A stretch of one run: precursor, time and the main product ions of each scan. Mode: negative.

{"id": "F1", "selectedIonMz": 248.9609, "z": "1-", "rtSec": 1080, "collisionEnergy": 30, "mz": [112.9853, 173.4845], "intensity": [100.0, 3.9]}

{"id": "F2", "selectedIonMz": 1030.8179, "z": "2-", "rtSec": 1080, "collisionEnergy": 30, "mz": [75.6108, 77.0737, 97.0977, 101.2398, 111.8204, 112.9855, 134.4113, 165.7539, 173.4820, 173.4911, 180.9716, 188.1971, 188.2206, 228.5585, 248.9603, 299.7414, 316.9479, 384.9348, 407.5685, 448.9945, 520.9103, 615.7553, 642.8224, 800.5525, 829.4693, 941.6901, 1653.5815, 1666.8877], "intensity": [11.2, 11.4, 11.7, 12.2, 14.8, 100.0, 12.2, 14.8, 20.4, 73.9, 21.5, 13.2, 14.6, 15.4, 65.0, 15.0, 47.9, 14.6, 15.6, 14.5, 20.5, 15.3, 14.9, 13.1, 14.1, 15.4, 15.5, 16.8]}

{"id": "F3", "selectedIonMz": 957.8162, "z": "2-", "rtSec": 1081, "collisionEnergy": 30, "mz": [82.4779, 82.7773, 84.2762, 84.5390, 95.8794, 100.4666, 101.9632, 107.3760, 112.9854, 173.4880, 178.6114, 180.9722, 197.5181, 220.0046, 234.0762, 248.9615, 249.8906, 288.4545, 323.8850, 384.9393, 456.5907, 520.9121, 1425.6376, 1655.1721, 1696.5353], "intensity": [19.6, 16.5, 17.4, 17.1, 17.0, 19.4, 18.2, 17.2, 100.0, 83.3, 19.1, 28.1, 22.9, 18.4, 19.5, 54.9, 19.5, 23.1, 20.8, 18.8, 17.7, 18.0, 24.5, 21.7, 22.5]}

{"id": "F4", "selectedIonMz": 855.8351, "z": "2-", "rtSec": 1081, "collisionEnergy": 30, "mz": [78.0760, 83.3788, 107.1897, 112.9853, 173.4911, 180.9730, 212.1577, 218.9137, 238.9319, 248.9612, 270.8391, 316.9491, 358.9370, 374.9070, 463.3166, 510.8864, 539.4277, 929.5090, 958.8033, 959.9304, 1121.6420, 1127.5687, 1196.1212, 1427.1230, 1441.0615], "intensity": [23.9, 20.4, 18.9, 100.0, 93.5, 31.0, 20.4, 18.6, 40.7, 84.0, 19.4, 41.7, 21.4, 24.7, 23.6, 27.0, 20.0, 24.1, 23.5, 21.7, 21.9, 27.8, 22.9, 24.2, 20.7]}

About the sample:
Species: Helicoverpa armigera
Instrument: Thermo Fusion Tribrid Orbitrap
Run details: medium: artificial diet; time: early response (0.5-6 h); treatment: artificial diet with rCanPI-7 protease inhibitor; material: whole larvae; method: negative mode; chromatography: Reversed phase; ACQUITY UPLC HSS T3 (100 x 2.1mm,1.8um)
Study: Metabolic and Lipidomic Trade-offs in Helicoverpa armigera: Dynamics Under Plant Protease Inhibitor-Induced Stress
